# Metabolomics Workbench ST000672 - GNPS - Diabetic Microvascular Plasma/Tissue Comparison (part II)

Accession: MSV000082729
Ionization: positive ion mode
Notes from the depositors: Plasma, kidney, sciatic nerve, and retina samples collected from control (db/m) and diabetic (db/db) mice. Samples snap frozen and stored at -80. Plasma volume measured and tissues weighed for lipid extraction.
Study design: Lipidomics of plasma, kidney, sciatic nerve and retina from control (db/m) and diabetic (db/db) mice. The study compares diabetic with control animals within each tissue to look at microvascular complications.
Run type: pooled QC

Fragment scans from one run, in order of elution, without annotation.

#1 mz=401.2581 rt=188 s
111.118 0.09, 252.954 0.12, 268.976 0.32, 312.954 0.23, 312.987 0.19, 323.227 0.09
326.967 1.00, 341.085 0.09, 384.288 0.11, 384.960 0.22

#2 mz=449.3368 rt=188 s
59.064 0.43, 313.992 0.15, 315.221 0.18, 326.969 0.18, 356.058 0.20, 367.282 1.00
386.969 0.25, 389.255 0.42, 402.968 0.10, 449.331 0.48

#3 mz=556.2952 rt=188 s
100.113 0.25, 223.066 0.27, 355.075 0.44, 357.066 0.74, 371.228 0.22, 373.096 1.00
386.970 0.32, 446.973 0.21, 496.186 0.40, 556.289 0.46

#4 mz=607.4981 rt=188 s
323.226 1.00, 547.238 0.07, 605.550 0.02, 607.495 0.64

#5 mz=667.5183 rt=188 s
309.209 0.31, 323.225 0.27, 327.225 0.01, 383.245 0.05, 607.497 0.16, 667.517 1.00

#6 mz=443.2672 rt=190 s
309.211 0.42, 312.989 0.04, 323.226 1.00, 326.965 0.09, 341.237 0.04, 383.248 0.27
383.296 0.02, 386.979 0.02, 401.074 0.02, 443.269 0.39

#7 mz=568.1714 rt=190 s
370.939 0.03, 386.968 1.00, 388.981 0.07, 402.967 0.13, 431.029 0.13, 446.975 0.10
449.043 0.05, 460.956 0.06, 491.087 0.08, 568.174 0.11

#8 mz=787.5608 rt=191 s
184.073 0.05, 309.210 0.19, 383.245 0.05, 401.260 0.04, 443.267 0.74, 635.499 0.09
653.497 0.04, 667.536 0.03, 727.540 0.37, 787.558 1.00

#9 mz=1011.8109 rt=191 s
309.209 0.07, 383.245 0.02, 401.260 0.02, 635.496 0.03, 653.504 0.03, 667.520 0.96
727.540 0.14, 1011.810 1.00

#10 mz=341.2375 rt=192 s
229.041 0.05, 236.951 0.05, 252.950 0.13, 252.984 0.13, 268.978 0.44, 281.040 0.05
281.117 0.06, 296.295 0.15, 323.225 1.00, 324.986 0.07

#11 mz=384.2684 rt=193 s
252.949 0.07, 253.942 0.06, 253.979 0.10, 255.128 0.10, 269.979 0.17, 288.926 0.09
313.984 0.12, 323.226 0.10, 324.227 1.00, 367.273 0.07

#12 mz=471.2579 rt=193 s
252.982 0.56, 268.975 0.69, 270.979 0.16, 281.016 0.38, 283.000 0.40, 283.028 0.18
326.970 0.19, 343.091 0.27, 413.267 0.56, 471.253 1.00

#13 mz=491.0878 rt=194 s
100.113 0.55, 101.116 0.24, 312.952 0.13, 326.966 0.16, 328.980 0.12, 370.926 0.14
386.934 0.13, 386.970 1.00, 402.975 0.17, 474.161 0.11

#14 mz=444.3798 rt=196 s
59.063 0.30, 310.213 0.05, 313.989 0.05, 315.184 0.06, 324.230 0.10, 326.967 0.03
327.972 0.03, 384.252 0.04, 427.301 0.06, 444.381 1.00

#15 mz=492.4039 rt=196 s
102.129 1.00, 251.047 0.07, 326.967 0.22, 326.998 0.14, 343.018 0.09, 363.170 0.23
387.973 0.13, 419.236 0.15, 475.294 0.27, 492.405 0.72

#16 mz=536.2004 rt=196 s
326.967 1.00, 328.985 0.09, 344.979 0.07, 371.026 0.06, 374.998 0.07, 386.971 0.26
389.044 0.10, 417.075 0.07, 459.118 0.12, 536.204 0.09

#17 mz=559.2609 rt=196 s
268.978 1.00, 286.991 0.57, 305.009 0.17, 326.960 0.21, 329.041 0.11, 386.977 0.07
389.107 0.13, 431.135 0.39, 499.160 0.13, 559.259 0.09

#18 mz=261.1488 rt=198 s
71.958 0.11, 98.976 1.00, 99.983 0.18, 140.003 0.20, 141.001 0.11, 141.038 0.28
159.032 0.17, 160.000 0.09, 160.036 0.26, 200.065 0.19

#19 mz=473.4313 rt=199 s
88.080 0.07, 88.114 0.86, 268.981 0.15, 301.140 0.10, 326.969 0.28, 341.014 0.07
353.243 0.26, 413.269 0.83, 415.263 0.10, 473.430 1.00

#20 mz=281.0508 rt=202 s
98.974 0.05, 191.000 0.03, 203.005 0.05, 205.015 0.04, 239.152 0.04, 248.986 0.23
252.954 0.03, 252.985 0.03, 265.020 0.28, 281.049 1.00

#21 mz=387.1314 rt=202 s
223.057 0.05, 281.049 0.08, 310.968 0.06, 312.954 0.26, 326.966 0.84, 327.075 0.06
343.021 0.05, 344.982 0.05, 370.940 1.00, 384.955 0.36

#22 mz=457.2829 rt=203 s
145.115 0.04, 155.035 0.05, 173.042 0.04, 285.166 0.05, 323.225 0.96, 326.962 0.03
341.236 0.04, 397.262 0.13, 397.292 0.31, 457.283 1.00

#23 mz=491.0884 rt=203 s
100.112 1.00, 101.109 0.39, 313.981 0.16, 326.966 0.08, 342.013 0.08, 370.937 0.08
386.970 0.59, 389.019 0.10, 431.255 0.09, 473.116 0.09

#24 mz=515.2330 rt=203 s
111.116 0.05, 252.983 0.07, 268.980 1.00, 270.996 0.37, 286.984 0.15, 289.004 0.15
313.046 0.17, 331.053 0.25, 457.289 0.06, 515.232 0.14

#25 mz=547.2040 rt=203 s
97.104 0.20, 177.094 0.15, 268.982 0.12, 269.975 0.26, 326.960 1.00, 327.964 0.15
328.963 0.09, 342.983 0.12, 415.095 0.10, 488.287 0.11

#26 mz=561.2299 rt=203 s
59.064 0.21, 268.982 0.23, 269.992 0.16, 326.966 1.00, 386.964 0.13, 397.265 0.09
441.113 0.21, 501.173 0.22, 501.312 0.27, 501.331 0.15

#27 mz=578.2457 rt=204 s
184.073 0.18, 326.966 1.00, 328.985 0.08, 346.989 0.04, 386.961 0.03, 399.054 0.10
441.109 0.23, 501.168 0.30, 543.214 0.04, 560.416 0.08

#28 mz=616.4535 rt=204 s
88.112 0.07, 100.114 0.23, 268.984 0.09, 315.041 0.05, 333.047 0.06, 402.965 0.05
477.020 0.06, 539.285 0.11, 556.298 0.06, 616.457 1.00

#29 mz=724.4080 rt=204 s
88.114 0.13, 100.109 0.01, 365.324 0.26, 366.330 0.19, 707.319 0.01, 724.411 1.00

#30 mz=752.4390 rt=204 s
88.115 0.33, 184.076 0.32, 361.232 0.15, 391.281 0.31, 752.432 1.00

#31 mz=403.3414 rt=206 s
267.003 0.05, 302.113 0.03, 326.957 0.04, 326.970 0.12, 328.969 0.06, 330.959 0.04
342.990 0.06, 385.329 1.00, 386.925 0.11, 403.341 0.40

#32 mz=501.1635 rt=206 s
312.944 0.17, 326.967 1.00, 375.958 0.08, 386.969 0.16, 423.297 0.09, 441.114 0.20
441.299 0.42, 441.319 0.22, 460.261 0.09, 501.170 0.12

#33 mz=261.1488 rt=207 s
98.976 1.00, 99.977 0.33, 140.001 0.20, 141.008 0.21, 158.996 0.28, 159.032 0.20
159.999 0.46, 160.038 0.31, 201.060 0.16, 220.105 0.23

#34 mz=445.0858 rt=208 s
298.935 0.36, 312.948 1.00, 314.967 0.17, 326.958 0.45, 326.976 0.20, 328.965 0.39
372.983 0.67, 373.000 0.16, 443.057 0.43, 445.084 0.19

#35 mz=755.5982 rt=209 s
323.223 0.27, 397.289 1.00, 415.273 0.26, 462.264 0.24, 480.278 0.89, 498.288 0.41
663.526 0.24, 681.522 0.20, 681.551 0.13, 738.532 0.26

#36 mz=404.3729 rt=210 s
207.029 0.64, 223.066 0.55, 237.163 0.30, 281.051 0.70, 297.080 0.87, 313.272 0.73
369.318 0.27, 387.305 0.44, 387.932 0.27, 404.371 1.00

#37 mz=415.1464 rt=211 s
252.944 0.16, 268.977 1.00, 270.998 0.31, 303.142 0.21, 313.038 0.28, 326.956 0.12
326.973 0.25, 355.081 0.12, 386.951 0.10, 415.148 0.43

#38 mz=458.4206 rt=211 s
100.113 0.12, 268.978 0.06, 286.163 0.03, 323.225 0.30, 324.228 1.00, 327.972 0.06
342.233 0.08, 398.292 0.24, 441.154 0.04

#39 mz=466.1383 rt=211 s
252.978 0.12, 312.991 0.24, 326.969 0.13, 326.994 0.20, 328.967 0.16, 343.013 0.53
365.324 0.12, 389.063 0.12, 431.084 1.00, 449.093 0.36

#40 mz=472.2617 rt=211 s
206.000 0.24, 268.977 0.18, 269.978 0.12, 270.987 0.07, 338.201 0.52, 341.306 0.26
412.231 0.22, 414.276 0.10, 454.240 0.17, 472.259 1.00

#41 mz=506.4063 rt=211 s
312.950 0.31, 312.990 0.22, 326.964 1.00, 341.307 0.85, 359.315 0.44, 369.015 0.30
369.054 0.32, 397.330 0.73, 471.367 0.79, 506.404 0.65

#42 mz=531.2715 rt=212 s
119.089 0.46, 133.063 0.05, 147.078 0.05, 326.967 0.11, 328.953 0.05, 338.195 0.11
386.960 0.04, 411.189 0.03, 471.239 0.26, 531.274 1.00

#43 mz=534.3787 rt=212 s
312.985 0.61, 326.964 1.00, 359.227 0.12, 383.063 0.30, 401.077 0.17, 443.117 0.12
457.137 0.08, 461.287 0.24, 499.186 0.12, 517.184 0.08

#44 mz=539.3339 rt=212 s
326.966 0.10, 327.965 0.13, 329.974 0.06, 387.971 0.06, 401.983 0.26, 402.014 0.07
405.226 0.20, 416.004 0.16, 479.263 1.00, 483.265 0.06

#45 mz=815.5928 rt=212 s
323.226 0.30, 397.263 0.11, 415.276 0.06, 457.283 0.98, 663.521 0.12, 681.530 0.13
755.569 0.45, 815.591 1.00

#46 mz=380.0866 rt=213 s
251.046 0.04, 264.269 0.04, 344.336 0.33, 345.322 0.05, 363.319 1.00

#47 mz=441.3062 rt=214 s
175.043 0.23, 252.993 0.04, 254.994 0.05, 268.974 0.13, 307.248 0.11, 312.989 0.05
326.961 0.15, 382.292 0.04, 423.298 0.09, 441.306 1.00

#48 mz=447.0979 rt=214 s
73.046 0.25, 326.973 0.22, 341.019 0.85, 381.300 0.31, 386.931 0.35, 386.966 0.18
386.986 0.18, 400.995 0.18, 429.086 1.00, 444.969 0.19

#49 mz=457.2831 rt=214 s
323.225 1.00, 341.236 0.03, 397.263 0.12, 397.297 0.04, 457.283 0.93

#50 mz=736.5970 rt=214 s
342.309 0.12, 359.316 0.12, 360.318 0.18, 361.321 0.11, 377.346 0.11, 378.290 1.00
378.792 0.22, 557.443 0.96, 557.944 0.37, 736.595 0.15

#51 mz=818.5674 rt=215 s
323.226 0.20, 397.262 0.07, 460.258 0.70, 663.523 0.02, 681.537 0.02, 755.565 0.06
756.574 0.01, 818.565 1.00

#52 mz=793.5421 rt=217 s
323.225 0.21, 397.262 0.08, 415.272 0.09, 435.236 0.07, 663.523 0.13, 681.535 0.15
683.542 0.05, 755.570 0.23, 757.572 0.09, 793.546 1.00

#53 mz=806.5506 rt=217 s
181.953 0.05, 184.072 0.12, 338.201 0.03, 448.213 0.30, 650.440 0.03, 678.498 0.02
752.531 0.03, 770.542 0.10, 772.546 0.02, 806.544 1.00

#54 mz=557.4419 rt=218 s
131.002 0.04, 223.049 0.06, 245.158 0.10, 323.226 0.27, 341.306 0.04, 378.289 1.00
378.791 0.23, 415.273 0.12, 557.443 0.67

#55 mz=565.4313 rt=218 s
238.025 0.15, 338.202 0.48, 339.203 0.23, 341.306 0.22, 385.776 0.27, 386.278 0.43
386.778 0.14, 430.246 0.52, 431.247 0.25, 565.434 1.00

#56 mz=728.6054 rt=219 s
341.304 0.06, 370.192 0.04, 370.301 0.73, 370.801 0.22, 399.298 0.26, 455.321 0.05
549.341 0.05, 549.455 1.00, 549.955 0.41, 728.605 0.08

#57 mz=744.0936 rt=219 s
338.203 0.17, 341.302 0.18, 385.777 0.69, 386.281 0.15, 430.249 0.26, 486.269 0.10
504.285 0.13, 564.932 1.00, 565.434 0.39, 744.090 0.15

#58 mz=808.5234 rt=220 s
183.951 0.07, 338.201 0.04, 341.305 0.04, 448.216 0.05, 449.217 0.08, 450.212 0.46
678.494 0.03, 770.549 0.12, 772.550 0.05, 808.523 1.00

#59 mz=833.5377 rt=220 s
208.971 0.05, 338.203 0.18, 412.239 0.10, 475.234 0.45, 678.498 0.11, 696.509 0.10
752.537 0.14, 770.545 0.58, 773.540 0.14, 833.542 1.00

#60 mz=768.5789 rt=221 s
149.022 0.09, 150.026 0.04, 167.035 0.03, 279.155 0.03, 391.283 0.21, 392.288 0.33
393.291 0.25, 410.310 0.04, 589.426 0.03, 768.578 1.00

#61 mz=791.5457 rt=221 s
184.073 0.02, 323.226 0.17, 397.262 0.08, 415.272 0.07, 433.239 0.05, 489.312 0.02
663.522 0.13, 681.533 0.15, 755.568 0.25, 791.548 1.00

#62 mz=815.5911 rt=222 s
323.227 0.29, 397.262 0.11, 415.271 0.07, 457.284 1.00, 663.521 0.12, 681.534 0.12
755.570 0.44, 815.592 0.97

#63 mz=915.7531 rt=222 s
378.290 0.58, 378.788 0.12, 557.441 1.00, 557.943 0.27, 736.597 0.27, 737.101 0.12
853.536 0.10, 855.525 0.13, 855.557 0.10, 915.750 0.06

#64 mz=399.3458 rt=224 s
111.044 0.14, 129.054 0.15, 199.071 0.63, 256.965 0.27, 268.981 0.21, 299.164 1.00
325.232 0.12, 326.963 0.37, 338.968 0.65, 381.334 0.35

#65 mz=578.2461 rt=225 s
312.986 0.16, 326.966 1.00, 328.982 0.11, 330.998 0.08, 349.010 0.04, 373.046 0.06
391.055 0.09, 433.102 0.23, 561.222 0.21, 578.247 0.09

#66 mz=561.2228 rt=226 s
312.987 0.11, 326.966 1.00, 328.983 0.14, 330.997 0.07, 373.045 0.07, 391.052 0.04
415.095 0.03, 433.103 0.09, 561.227 0.13

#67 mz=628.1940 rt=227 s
223.064 0.24, 266.999 0.23, 281.052 0.21, 341.018 0.20, 355.070 1.00, 371.102 0.97
429.089 0.15, 445.121 0.27, 446.971 0.11, 628.194 0.72

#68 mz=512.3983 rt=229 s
327.203 0.65, 333.315 0.25, 379.356 0.50, 381.343 0.15, 421.370 1.00, 431.349 0.29
449.361 0.42, 467.372 0.60, 477.356 0.48, 495.368 0.81

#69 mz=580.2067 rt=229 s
312.949 0.12, 326.966 0.14, 328.966 0.10, 370.938 0.07, 372.991 0.35, 386.969 1.00
400.985 0.09, 443.069 0.33, 503.128 0.34, 580.212 0.15

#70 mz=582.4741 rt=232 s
328.963 0.11, 374.990 0.14, 386.970 1.00, 387.969 0.15, 388.970 0.57, 402.977 0.31
445.075 0.11, 449.042 0.12, 505.124 0.32, 582.470 0.30

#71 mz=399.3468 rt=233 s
57.077 0.18, 129.059 0.23, 199.067 0.19, 199.081 0.21, 268.977 0.65, 299.164 0.52
326.966 1.00, 338.961 0.58, 339.079 0.31, 381.333 0.23

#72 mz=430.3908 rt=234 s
88.113 0.02, 102.131 0.02, 156.135 0.03, 174.149 0.04, 297.278 0.14, 327.960 0.01
342.019 0.07, 377.342 0.01, 413.353 0.01, 430.388 1.00

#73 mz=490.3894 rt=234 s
83.087 0.07, 100.113 0.66, 266.998 0.05, 268.978 0.35, 286.990 0.15, 305.001 0.10
389.095 0.05, 413.129 0.04, 473.184 0.08, 490.387 1.00

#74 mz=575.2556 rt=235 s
59.063 0.22, 268.980 0.18, 269.980 0.30, 326.971 0.65, 341.028 0.14, 386.970 0.16
389.972 0.16, 495.984 0.14, 515.176 0.21, 575.254 1.00

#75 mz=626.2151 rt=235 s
386.968 0.99, 388.966 0.28, 402.964 1.00, 404.975 0.13, 446.969 0.14, 460.949 0.23
489.080 0.20, 549.127 0.24, 609.196 0.12, 626.217 0.23

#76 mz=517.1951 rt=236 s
111.118 0.06, 312.985 0.49, 315.000 0.25, 323.226 0.15, 326.968 1.00, 331.002 0.05
333.019 0.10, 389.089 0.06, 457.281 0.26, 517.197 0.07

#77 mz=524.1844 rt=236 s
184.073 0.36, 312.952 0.20, 312.988 1.00, 326.964 0.74, 328.968 0.15, 387.042 0.24
401.024 0.51, 447.100 0.23, 506.358 0.15, 524.192 0.24

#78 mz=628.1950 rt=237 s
223.063 0.25, 266.998 0.24, 281.051 0.21, 341.018 0.19, 355.070 0.96, 371.101 1.00
429.090 0.17, 445.120 0.29, 446.971 0.42, 628.192 0.75

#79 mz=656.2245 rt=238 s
386.967 0.08, 388.958 0.14, 388.974 0.15, 446.970 0.15, 460.950 0.20, 460.964 0.15
462.940 0.07, 520.962 0.08, 621.161 0.08, 656.218 1.00

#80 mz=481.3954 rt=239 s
88.113 0.55, 89.118 0.30, 256.999 0.19, 313.982 0.34, 327.960 0.10, 329.967 0.33
400.975 0.11, 420.988 0.12, 446.366 0.29, 481.401 1.00

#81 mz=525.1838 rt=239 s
184.071 0.98, 312.982 0.50, 313.982 0.79, 327.969 0.54, 373.992 1.00, 402.029 0.57
404.966 0.59, 460.957 0.88, 462.938 0.46, 525.191 0.86

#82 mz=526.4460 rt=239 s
88.113 0.68, 313.981 0.02, 314.985 0.06, 327.204 0.04, 328.967 0.07, 386.987 0.03
403.027 0.03, 449.044 0.03, 466.291 0.02, 526.447 1.00

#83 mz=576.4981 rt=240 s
233.189 0.09, 279.231 0.38, 289.164 0.15, 312.983 0.10, 326.965 0.60, 327.967 0.13
559.371 0.09, 559.413 0.09, 559.470 0.56, 576.490 1.00

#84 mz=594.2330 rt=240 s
326.965 1.00, 328.966 0.83, 344.974 0.36, 362.982 0.21, 386.973 0.84, 388.979 0.21
414.998 0.21, 429.060 0.21, 457.085 0.34, 517.140 0.38

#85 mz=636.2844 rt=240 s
326.967 1.00, 328.982 0.15, 344.975 0.18, 346.994 0.12, 386.969 0.09, 389.037 0.16
431.087 0.13, 491.143 0.21, 619.266 0.17, 636.277 0.25

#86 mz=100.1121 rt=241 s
53.007 0.02, 53.042 0.03, 55.058 1.00, 83.088 0.78, 100.115 0.87

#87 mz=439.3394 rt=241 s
59.058 0.03, 252.985 0.03, 310.968 0.03, 338.177 0.07, 351.330 0.13, 376.986 0.04
398.293 0.06, 439.334 1.00

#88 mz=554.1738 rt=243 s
281.050 0.14, 355.066 0.80, 372.990 0.23, 386.970 0.29, 400.986 1.00, 403.012 0.18
417.005 0.22, 429.090 0.21, 475.005 0.16, 537.069 0.13

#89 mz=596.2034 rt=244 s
386.970 1.00, 388.978 0.21, 400.987 0.16, 402.961 0.19, 414.999 0.22, 446.974 0.15
449.047 0.10, 474.999 0.10, 519.115 0.20, 596.209 0.15

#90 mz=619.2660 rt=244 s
326.967 1.00, 328.981 0.19, 344.980 0.07, 346.992 0.14, 371.027 0.06, 389.034 0.08
389.052 0.07, 431.076 0.05, 431.093 0.07, 449.095 0.05

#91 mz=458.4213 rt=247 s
88.113 0.44, 100.111 0.09, 155.034 0.08, 173.042 0.19, 268.974 0.10, 324.235 0.21
397.293 0.21, 398.295 1.00, 441.311 0.11, 458.418 0.74

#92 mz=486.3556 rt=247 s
88.113 0.43, 132.131 0.06, 205.994 0.09, 252.988 0.18, 268.978 0.32, 352.216 0.28
355.325 0.14, 469.187 0.06, 469.237 0.13, 486.356 1.00

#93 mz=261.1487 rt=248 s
98.976 1.00, 99.979 0.24, 140.001 0.30, 141.005 0.17, 141.039 0.22, 159.002 0.21
159.035 0.29, 159.996 0.39, 160.033 0.17, 201.022 0.17

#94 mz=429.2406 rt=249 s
88.119 0.02, 101.114 0.03, 264.987 0.04, 268.153 0.03, 268.973 0.05, 312.936 0.02
312.984 0.05, 326.969 0.04, 341.026 0.12, 429.241 1.00

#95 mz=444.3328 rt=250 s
102.127 0.10, 185.123 0.13, 209.116 0.38, 217.966 0.39, 252.968 0.16, 315.179 0.85
387.974 0.39, 427.311 0.88, 427.365 0.61, 444.329 1.00

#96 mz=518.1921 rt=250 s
268.980 0.12, 312.987 0.80, 326.966 1.00, 375.059 0.11, 415.023 0.07, 435.219 0.05
441.106 0.14, 458.291 0.12, 501.181 0.11, 518.188 0.11

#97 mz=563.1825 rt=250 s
312.953 0.43, 326.973 0.30, 370.936 0.20, 372.983 0.66, 375.008 0.19, 386.966 1.00
388.966 0.17, 417.053 0.32, 435.062 0.34, 563.181 0.22

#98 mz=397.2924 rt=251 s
88.115 0.04, 155.032 0.20, 173.041 0.14, 256.971 0.06, 285.164 0.15, 307.122 0.03
323.219 0.03, 337.108 0.02, 338.973 0.03, 397.293 1.00

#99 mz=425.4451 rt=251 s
88.114 1.00, 133.089 0.07, 239.154 0.18, 240.156 0.15, 338.220 0.10, 338.339 0.13
342.252 0.08, 365.324 0.57, 408.337 0.15, 425.446 0.71

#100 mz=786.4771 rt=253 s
88.115 0.11, 184.073 0.60, 284.166 0.04, 326.975 0.05, 396.296 0.03, 413.265 0.05
413.274 0.02, 520.956 0.07, 726.380 0.05, 786.483 1.00

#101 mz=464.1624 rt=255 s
73.048 0.08, 74.098 0.68, 266.999 0.20, 281.050 0.41, 326.966 0.08, 355.069 1.00
357.089 0.20, 447.145 0.10, 447.351 0.08, 464.156 0.23

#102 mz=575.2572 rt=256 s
312.989 0.10, 326.965 1.00, 328.980 0.11, 330.996 0.09, 373.043 0.05, 391.053 0.18

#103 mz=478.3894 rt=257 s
88.113 1.00, 207.032 0.14, 221.085 0.12, 223.064 0.15, 266.997 0.18, 281.052 0.42
297.083 0.19, 355.070 0.46, 371.101 0.59, 478.390 0.57

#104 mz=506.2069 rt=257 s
116.145 0.30, 179.005 0.14, 270.977 0.17, 309.127 0.14, 327.967 0.23, 400.978 0.21
401.983 0.31, 402.001 0.26, 490.069 0.17, 506.214 1.00

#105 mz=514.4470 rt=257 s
100.113 0.31, 241.087 0.07, 297.150 0.06, 353.210 0.12, 385.238 0.54, 409.276 0.08
413.262 0.19, 441.296 1.00, 497.362 0.73, 514.452 0.46

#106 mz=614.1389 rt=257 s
372.954 0.61, 386.971 0.82, 386.992 0.37, 402.978 0.28, 432.991 1.00, 446.965 0.27
460.940 0.24, 460.957 0.90, 489.052 0.30, 534.999 0.70

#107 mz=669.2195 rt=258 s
59.072 0.08, 387.970 1.00, 402.966 0.21, 403.971 0.28, 460.959 0.07, 520.951 0.08
609.014 0.17

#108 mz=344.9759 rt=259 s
102.127 0.04, 151.855 0.02, 296.920 0.03, 326.940 0.07, 326.963 1.00, 328.084 0.12

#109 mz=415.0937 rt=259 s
88.114 0.13, 189.015 0.07, 251.095 0.12, 292.896 0.13, 303.147 0.45, 312.937 0.18
326.967 0.61, 341.305 1.00, 355.064 0.24, 355.074 0.07

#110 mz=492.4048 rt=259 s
102.128 0.27, 312.987 0.10, 326.966 1.00, 328.983 0.10, 330.996 0.05, 373.046 0.07
415.091 0.06, 433.100 0.03, 475.148 0.07, 492.403 0.11

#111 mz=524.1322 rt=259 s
281.051 0.30, 326.965 0.20, 372.991 0.18, 386.968 0.32, 400.985 1.00, 402.999 0.15
447.070 0.16, 489.058 0.42, 507.098 0.32, 524.133 0.32

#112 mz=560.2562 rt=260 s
100.113 0.56, 268.978 0.77, 270.993 0.26, 289.005 0.56, 326.960 0.21, 399.119 0.19
473.177 0.10, 543.268 0.31, 543.320 0.09, 560.257 1.00

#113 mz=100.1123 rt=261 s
53.045 0.04, 55.058 1.00, 83.088 0.81, 100.114 0.91

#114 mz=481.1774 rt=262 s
224.072 0.17, 282.051 0.24, 283.048 0.34, 284.048 0.39, 357.067 0.24, 358.067 0.60
372.101 0.23, 373.100 0.32, 374.098 1.00, 481.174 0.60

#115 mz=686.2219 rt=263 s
252.986 0.11, 268.979 0.09, 446.971 0.53, 460.950 1.00, 506.974 0.12, 507.021 0.12
520.955 0.58, 549.073 0.15, 609.126 0.06, 686.215 0.38

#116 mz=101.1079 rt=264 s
55.058 0.09, 56.061 0.08, 56.071 0.04, 59.062 0.49, 84.091 0.11, 101.109 1.00

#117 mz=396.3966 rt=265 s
59.063 1.00, 88.113 0.05, 338.343 0.11, 379.322 0.05, 396.396 0.73

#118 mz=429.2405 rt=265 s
103.130 0.02, 147.068 0.03, 165.090 0.03, 252.996 0.02, 312.946 0.11, 324.947 0.05
326.964 0.04, 341.015 0.10, 429.243 1.00
